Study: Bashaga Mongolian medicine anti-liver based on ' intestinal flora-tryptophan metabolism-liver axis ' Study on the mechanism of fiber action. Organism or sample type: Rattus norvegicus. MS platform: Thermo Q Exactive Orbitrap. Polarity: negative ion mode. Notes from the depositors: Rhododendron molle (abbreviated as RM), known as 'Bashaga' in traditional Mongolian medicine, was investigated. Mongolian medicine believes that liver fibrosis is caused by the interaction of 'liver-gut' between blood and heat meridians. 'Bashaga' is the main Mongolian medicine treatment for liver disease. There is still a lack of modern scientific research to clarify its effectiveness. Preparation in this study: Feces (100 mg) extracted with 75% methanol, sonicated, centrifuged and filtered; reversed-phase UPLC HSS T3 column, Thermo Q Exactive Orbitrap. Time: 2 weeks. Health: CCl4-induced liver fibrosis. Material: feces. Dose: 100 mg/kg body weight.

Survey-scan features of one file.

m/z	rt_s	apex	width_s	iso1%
226.035	173	3.4e5	10	-
303.120	173	2.5e5	17	-
307.030	173	1.6e5	8	-
255.135	173	1.3e5	8	-
239.036	173	1.1e5	8	-
307.039	173	8.9e4	8	-
326.136	173	6.6e4	13	-
294.065	173	5.6e4	8	-
244.028	173	5.1e4	19	-
140.034	173	5.0e4	23	-
186.076	175	3.2e5	13	-
262.039	175	2.7e5	13	-
255.098	175	2.7e5	13	-
264.055	175	1.4e5	13	-
214.071	175	1.3e5	27	-
191.092	175	1.2e5	13	-
247.082	175	1.1e5	15	-
125.034	175	1.0e5	8	-
289.086	175	8.1e4	13	-
221.102	175	8.0e4	8	-
343.114	175	7.1e4	15	-
281.114	175	6.1e4	32	-
127.039	175	5.4e4	8	-
266.115	175	5.4e4	8	-
279.135	175	5.0e4	13	-
137.023	175	4.5e4	31	-
477.172	177	3.1e5	8	28
233.012	177	3.0e5	8	-
287.088	177	2.6e5	11	-
220.028	177	2.0e5	17	-
288.055	177	1.8e5	6	-
215.139	177	1.7e5	10	-
188.092	177	1.6e5	15	-
235.118	177	1.5e5	11	-
286.003	177	1.4e5	11	-
298.060	177	1.3e5	8	-
417.097	177	1.2e5	13	-
138.019	177	1.2e5	8	-
211.072	177	1.1e5	15	-
812.294	177	1.1e5	8	-
221.048	177	1.0e5	25	-
199.060	177	9.6e4	24	-
344.182	177	9.4e4	10	-
303.018	177	9.3e4	15	-
219.087	177	9.3e4	17	-
212.056	177	8.7e4	21	-
293.034	177	8.7e4	17	-
276.109	177	8.5e4	15	-
317.135	177	8.1e4	17	-
229.035	177	7.6e4	13	-
228.051	177	7.5e4	15	-
339.076	177	7.4e4	13	-
205.017	177	7.2e4	17	-
401.101	177	6.8e4	8	-
256.083	177	6.8e4	34	-
329.135	177	6.6e4	13	-
224.056	177	6.6e4	38	-
267.135	177	6.5e4	27	-
213.124	177	6.5e4	13	-
201.040	177	6.2e4	21	-
185.045	177	6.0e4	21	-
245.066	177	5.7e4	15	-
315.167	177	5.3e4	11	-
316.187	177	5.2e4	11	-
159.065	177	4.8e4	15	-
179.037	177	4.7e4	15	-
387.141	177	4.6e4	11	-
269.060	177	3.7e4	21	-
218.049	177	3.2e4	15	-
173.081	179	5.3e5	17	-
319.086	179	5.0e5	13	15
246.098	179	3.4e5	8	-
295.086	179	2.5e5	11	-
147.065	179	1.9e5	17	-
251.060	179	1.8e5	15	-
279.054	179	1.5e5	26	-
752.272	179	1.5e5	9	-
255.992	179	1.5e5	11	-
171.065	179	1.5e5	15	-
247.028	179	1.4e5	19	-
301.997	179	1.3e5	9	-
358.198	179	1.2e5	15	-
242.067	179	1.2e5	19	-
244.119	179	1.1e5	25	-
226.072	179	1.1e5	15	-
243.051	179	9.7e4	13	-
253.075	179	8.5e4	17	-
293.114	179	8.4e4	9	-
225.088	179	8.4e4	19	-
261.062	179	7.6e4	19	-
299.125	179	7.6e4	13	-
260.023	179	7.3e4	21	-
429.097	179	6.9e4	11	-
263.078	179	6.7e4	13	-
303.057	179	6.6e4	11	-
216.033	179	6.5e4	26	-
288.109	179	6.4e4	13	-
282.109	179	6.4e4	8	-
232.119	179	6.3e4	21	-
375.076	179	6.0e4	15	-
291.109	179	5.8e4	11	-
175.060	179	5.7e4	17	-
242.103	179	5.5e4	30	-
317.081	179	5.1e4	11	-
239.067	179	4.9e4	15	-
273.062	179	4.4e4	13	-
307.856	179	3.1e4	17	-
274.093	181	4.6e5	11	-
232.028	181	3.9e5	13	-
215.001	181	3.2e5	9	-
159.029	181	2.4e5	13	-
258.098	181	2.4e5	13	-
230.103	181	2.2e5	11	-
164.071	181	2.0e5	6	-
269.114	181	2.0e5	13	-
231.039	181	1.9e5	9	-
271.094	181	1.6e5	11	-
230.960	181	1.4e5	6	-
258.146	181	1.3e5	13	-
289.050	181	1.2e5	9	-
281.089	181	1.2e5	9	-
284.060	181	1.1e5	9	-
218.012	181	1.1e5	15	-
321.155	181	1.1e5	19	-
334.141	181	1.1e5	9	-
244.082	181	1.0e5	23	-
229.083	181	1.0e5	11	-
551.209	181	1.0e5	11	-
333.029	181	9.4e4	17	-
168.066	181	8.0e4	17	-
223.064	181	7.8e4	30	-
231.020	181	7.6e4	9	-
216.013	181	7.5e4	51	-
353.136	181	6.6e4	11	-
270.098	181	5.9e4	30	-
158.081	181	5.5e4	28	-
265.083	181	5.4e4	13	-
163.928	181	4.8e4	17	-
219.033	181	4.2e4	15	-
273.146	181	3.8e4	13	-
179.935	181	3.8e4	15	-
322.141	181	3.3e4	11	-
275.114	184	5.1e5	15	15
222.040	184	4.0e5	13	-
305.161	184	3.8e5	19	14
201.124	184	2.0e5	9	-
277.129	184	1.8e5	15	-
161.081	184	1.6e5	15	-
173.045	184	1.5e5	17	-
231.135	184	1.3e5	15	-
230.012	184	1.1e5	9	-
299.080	184	9.9e4	11	-
205.107	184	9.5e4	13	-
255.054	184	9.1e4	11	-
217.071	184	8.6e4	17	-
213.087	184	8.5e4	11	-
286.092	184	8.1e4	13	-
308.080	184	7.0e4	21	-
202.108	184	7.0e4	11	-
331.013	184	6.7e4	15	-
346.141	184	6.6e4	9	-
341.135	184	6.1e4	21	-
261.098	184	6.0e4	15	-
290.125	184	5.5e4	9	-
297.109	184	5.3e4	17	-
261.851	184	4.1e4	19	-
219.123	186	3.5e5	15	-
253.119	186	3.5e5	11	-
227.140	186	2.6e5	11	-
273.134	186	2.1e5	11	-
269.151	186	2.0e5	9	-
273.098	186	1.8e5	15	-
187.097	186	1.6e5	15	-
200.092	186	1.6e5	13	-
305.070	186	1.5e5	28	-
323.081	186	1.5e5	26	-
317.034	186	1.2e5	17	-
231.033	186	1.2e5	13	-
321.065	186	1.2e5	19	-
249.044	186	1.1e5	19	-
276.018	186	1.0e5	25	-
191.038	186	9.3e4	11	-
263.150	186	9.1e4	9	-
215.055	186	7.9e4	28	-
232.090	186	7.8e4	13	-
333.076	186	6.8e4	11	-
363.075	186	6.2e4	13	-
784.149	186	6.2e4	11	-
338.088	186	5.1e4	9	-
369.131	186	4.5e4	17	-
290.115	186	3.6e4	13	-
249.007	188	4.9e5	13	-
204.029	188	4.9e5	9	-
361.096	188	4.4e5	11	-
389.052	188	3.1e5	9	-
229.155	188	2.7e5	13	-
305.971	188	2.7e5	9	-
293.070	188	2.4e5	11	-
201.022	188	2.3e5	11	-
301.094	188	2.2e5	9	-
397.223	188	2.0e5	11	-
205.061	188	1.9e5	9	-
269.078	188	1.8e5	9	-
215.038	188	1.7e5	9	-
214.108	188	1.4e5	11	-
395.171	188	1.3e5	11	-
319.140	188	1.2e5	13	-
260.114	188	1.1e5	11	-
293.151	188	8.2e4	23	-
319.049	188	8.0e4	24	-
262.087	188	7.8e4	9	-
228.087	188	7.6e4	26	-
148.039	188	7.5e4	19	-
333.065	188	7.4e4	28	-
240.051	188	7.3e4	19	-
317.124	188	6.8e4	26	-
302.172	188	6.8e4	17	-
122.060	188	6.2e4	17	-
365.091	188	5.8e4	34	-
367.106	188	5.8e4	30	-
274.039	188	5.7e4	30	-
246.044	188	5.6e4	19	-
287.059	188	5.4e4	19	-
109.039	188	5.3e4	17	-
261.007	188	5.2e4	11	-
202.017	188	4.7e4	19	-
284.161	188	3.7e4	11	-
267.091	190	3.6e5	11	-
124.039	190	2.1e5	13	-
247.118	190	1.3e5	21	-
229.071	190	1.1e5	26	-
413.102	190	1.1e5	9	-
499.128	190	9.4e4	9	-
311.125	190	8.3e4	13	-
365.136	190	7.6e4	9	-
383.092	192	4.9e5	15	18
268.028	192	2.7e5	9	-
228.033	192	2.2e5	9	-
323.161	192	2.1e5	11	-
297.066	192	1.9e5	9	-
254.067	192	1.5e5	21	-
243.033	192	1.5e5	9	-
289.039	192	1.4e5	19	-
259.028	192	1.4e5	15	-
443.229	192	1.1e5	26	-
210.040	192	9.6e4	9	-
238.072	192	9.5e4	15	-
326.208	192	9.4e4	9	-
283.093	192	9.3e4	28	-
215.049	192	8.2e4	13	-
451.201	192	8.1e4	24	-
519.144	192	8.0e4	17	-
150.055	192	7.2e4	13	-
290.070	192	6.6e4	17	-
225.076	192	6.5e4	9	-
282.044	192	6.5e4	17	-
327.111	192	6.3e4	17	-
477.180	192	6.3e4	13	-
335.126	192	5.6e4	13	-
287.113	192	5.3e4	17	-
285.146	192	5.1e4	13	-
199.850	192	5.0e4	13	-
276.099	194	4.1e5	9	-
145.050	194	3.7e5	13	-
273.044	194	2.9e5	15	-
187.060	194	2.8e5	19	-
341.062	194	2.8e5	9	-
241.071	194	2.8e5	13	-
295.097	194	2.6e5	9	-
179.034	194	2.4e5	11	-
263.067	194	2.3e5	9	-
198.076	194	1.5e5	26	-
391.106	194	8.5e4	19	-
337.041	194	5.9e4	17	-
361.162	194	4.6e4	15	-
203.092	196	4.9e5	9	-
175.097	196	3.2e5	11	-
435.130	196	1.4e5	11	-
243.899	196	1.1e5	15	-
146.965	196	8.7e4	24	-
339.055	196	8.4e4	8	-
385.107	196	8.2e4	17	-
387.122	196	6.9e4	15	-
190.050	196	6.3e4	13	-
393.122	196	6.2e4	28	-
321.110	196	4.7e4	13	-
112.984	196	4.6e4	36	-
441.122	199	5.4e5	13	33
263.059	199	4.1e5	19	-
301.129	199	4.0e5	17	13
455.101	199	3.7e5	13	-
461.185	199	3.2e5	11	-
321.101	199	3.0e5	15	30
329.161	199	2.9e5	21	-
257.068	199	2.5e5	13	-
485.112	199	2.3e5	8	-
425.103	199	2.2e5	11	-
189.112	199	2.2e5	13	-
243.171	199	2.2e5	8	-
235.064	199	2.1e5	21	-
472.276	199	1.9e5	8	-
335.117	199	1.9e5	15	-
277.075	199	1.9e5	8	-
409.281	199	1.7e5	11	-
349.096	199	1.6e5	19	-
303.109	199	1.5e5	13	-
332.078	199	1.4e5	13	-
323.117	199	1.4e5	41	-
348.123	199	1.2e5	8	-
245.103	199	1.2e5	21	-
147.011	199	1.1e5	8	-
513.107	199	1.0e5	8	-
347.080	199	8.9e4	15	-
264.088	199	8.0e4	13	-
267.099	199	8.0e4	8	-
181.050	199	7.5e4	28	-
374.124	199	7.1e4	9	-
222.077	199	7.0e4	15	-
296.114	199	6.7e4	11	-
185.081	199	6.6e4	15	-
429.194	199	6.3e4	8	-
350.089	199	6.1e4	15	-
169.086	199	6.1e4	32	-
233.049	199	5.5e4	15	-
285.098	199	5.5e4	17	-
134.024	199	3.7e4	8	-
167.034	199	3.3e4	11	-
176.034	201	5.4e5	11	-
261.134	201	4.6e5	15	9
271.119	201	3.6e5	8	-
279.091	201	2.8e5	8	-
274.033	201	2.4e5	15	-
227.057	201	2.3e5	11	-
350.968	201	2.3e5	9	-
377.127	201	2.1e5	11	-
413.099	201	1.9e5	8	-
483.097	201	1.8e5	13	-
281.070	201	1.8e5	8	-
339.111	201	1.4e5	15	-
471.133	201	1.4e5	17	-
161.047	201	1.2e5	15	-
430.114	201	1.2e5	6	-
453.085	201	1.2e5	15	-
216.095	201	1.1e5	8	-
331.086	201	1.1e5	17	-
257.060	201	1.1e5	15	-
359.044	201	1.0e5	11	-
194.045	201	9.9e4	15	-
243.087	201	8.3e4	21	-
256.070	201	7.8e4	11	-
289.129	201	7.3e4	17	-
345.065	201	7.2e4	15	-
389.091	201	7.2e4	21	-
333.156	201	6.8e4	11	-
180.029	201	6.2e4	11	-
169.050	201	5.4e4	24	-
441.213	201	5.3e4	34	-
188.034	203	4.0e5	13	-
363.159	203	2.6e5	11	-
359.081	205	5.2e5	15	-
201.076	205	4.9e5	9	-
305.106	205	4.9e5	30	12
539.170	205	3.1e5	11	-
365.127	205	2.6e5	11	-
467.065	205	2.6e5	13	-
197.045	205	2.1e5	11	-
351.148	205	2.0e5	11	-
366.887	205	2.0e5	11	-
271.082	205	1.8e5	9	-
248.056	205	1.7e5	9	-
411.112	205	1.7e5	13	-
459.169	205	1.0e5	19	-
132.899	205	9.9e4	28	-
117.054	205	8.8e4	17	-
333.135	205	8.5e4	9	-
439.107	205	6.9e4	19	-
294.098	205	5.6e4	24	-
319.176	205	4.4e4	19	-
286.174	207	5.3e5	15	-
136.890	207	5.2e5	36	-
379.176	207	4.5e5	9	-
255.087	207	3.5e5	19	-
159.065	207	3.3e5	9	-
161.913	207	2.5e5	11	-
269.103	207	2.3e5	17	-
197.807	207	2.1e5	19	-
403.103	207	2.0e5	13	-
327.145	207	1.8e5	41	-
153.867	207	1.7e5	17	-
368.884	207	1.7e5	13	-
121.028	207	1.6e5	30	-
262.072	207	1.4e5	9	-
155.865	207	1.3e5	19	-
233.139	207	1.1e5	9	-
199.097	207	9.9e4	26	-
196.061	207	5.8e4	45	-
437.091	209	5.1e5	13	-
220.061	209	5.1e5	13	-
635.271	209	3.3e5	6	-
303.606	209	1.9e5	19	-
